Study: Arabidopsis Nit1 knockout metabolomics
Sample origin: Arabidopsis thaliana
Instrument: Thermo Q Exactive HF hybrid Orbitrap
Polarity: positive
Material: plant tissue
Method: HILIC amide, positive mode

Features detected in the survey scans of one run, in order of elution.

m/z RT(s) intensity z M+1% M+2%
292.1330 472 2.1e7 1 10 4
88.0759 472 1.5e7 - - -
321.1161 472 1.1e7 1 12 -
222.1162 472 2.7e7 1 9 5
233.0636 473 3.1e7 1 7 2
244.1659 473 1.8e8 1 12 1
239.1064 473 3.1e7 1 8 5
431.1853 473 1.2e7 1 24 3
171.0766 473 1.1e7 1 8 -
314.1827 474 4.4e7 1 13 2
242.1867 474 2.0e7 1 13 7
220.1183 474 1.2e7 1 11 -
161.0922 476 2.2e8 1 7 -
88.0759 476 1.2e7 - - -
90.0551 477 4.6e7 - - -
189.1236 478 1.9e7 1 9 -
136.0991 478 1.5e7 1 10 -
135.0957 478 3.6e8 1 2 -
252.1445 478 6.3e7 1 11 1
144.0657 478 2.5e7 - - -
90.0551 479 6.4e8 1 0 -
132.0657 479 1.4e8 1 3 1
217.1299 479 7.6e7 1 7 -
93.0740 479 4.7e7 1 4 -
91.0583 479 2.2e7 1 12 -
90.0551 480 5.8e8 1 0 -
91.0584 480 1.8e7 - - -
394.1351 480 1.6e7 1 17 4
280.1396 481 3.4e7 1 13 -
293.1348 481 3.2e7 1 11 2
194.1026 481 2.8e7 1 7 -
266.1603 481 1.8e7 1 12 2
176.0920 481 1.8e7 1 8 -
256.0820 481 1.1e7 1 14 -
148.0970 483 2.5e7 1 6 -
187.1556 483 1.2e7 1 9 -
374.1662 483 1.9e7 1 14 3
307.1004 483 1.3e7 1 10 2
302.1450 484 1.7e7 1 12 2
233.0924 485 1.1e7 1 15 -
266.1602 485 2.0e7 1 11 -
191.1029 485 4.1e7 1 8 -
129.0659 487 1.6e8 1 4 -
175.1079 488 7.9e8 1 8 1
120.0657 488 4.7e8 1 4 1
102.0551 488 6.9e7 1 5 -
74.0601 488 3.6e7 1 3 -
349.2086 488 1.3e7 1 15 -
112.0758 488 1.1e7 1 7 -
208.1005 489 7.3e7 1 9 5
206.1026 489 4.8e7 1 8 -
74.0602 489 2.7e7 - - -
121.0690 489 2.1e7 1 1 -
210.0764 490 4.7e7 1 11 -
221.0957 490 5.6e7 1 11 5
205.1186 490 2.3e7 1 10 -
90.0551 490 2.0e7 - - -
203.1141 490 2.9e7 1 7 -
233.1135 491 4.8e7 1 11 1
134.0813 493 7.6e7 1 6 1
88.0758 494 1.1e7 - - -
90.0551 495 1.1e7 - - -
120.0657 496 4.7e7 - - -
256.0818 496 7.2e8 1 13 1
124.0395 496 1.7e8 1 0 -
125.0428 496 1.1e7 1 5 -
142.0977 497 7.1e7 1 7 -
206.1026 497 2.0e7 1 8 -
175.1080 497 2.4e8 1 8 -
224.1132 497 9.2e7 1 9 1
76.0394 498 1.3e8 1 3 1
305.1348 498 6.8e7 1 13 2
247.1292 499 2.9e7 1 10 -
127.0391 499 2.3e7 1 8 -
360.1505 500 2.7e8 1 14 3
418.1560 500 6.7e7 1 16 4
325.1133 500 3.2e7 1 14 2
145.0497 500 2.5e7 1 6 -
85.0285 500 2.0e7 1 4 -
97.0286 500 1.9e7 1 5 -
180.0869 500 1.3e7 1 6 -
343.1240 500 1.2e7 1 11 4
163.0602 500 1.1e7 1 7 -
292.1329 501 3.7e7 1 13 4
97.0286 501 1.2e7 - - -
162.0762 501 7.6e7 1 6 1
298.1323 501 3.5e7 1 12 1
226.0713 501 3.4e7 1 12 1
568.1880 501 1.5e7 1 27 6
365.1059 501 1.2e7 - - -
144.0657 501 1.1e7 1 7 -
194.0848 502 1.7e8 1 7 4
293.1170 503 1.6e7 - - -
256.1294 504 2.0e8 1 12 1
249.1084 504 1.8e7 1 9 -
332.1555 504 1.3e7 1 13 3
214.0899 505 1.1e8 - - -
191.1028 505 4.3e8 1 8 1
174.0763 505 1.8e7 1 8 -
166.0535 506 1.6e7 1 5 4
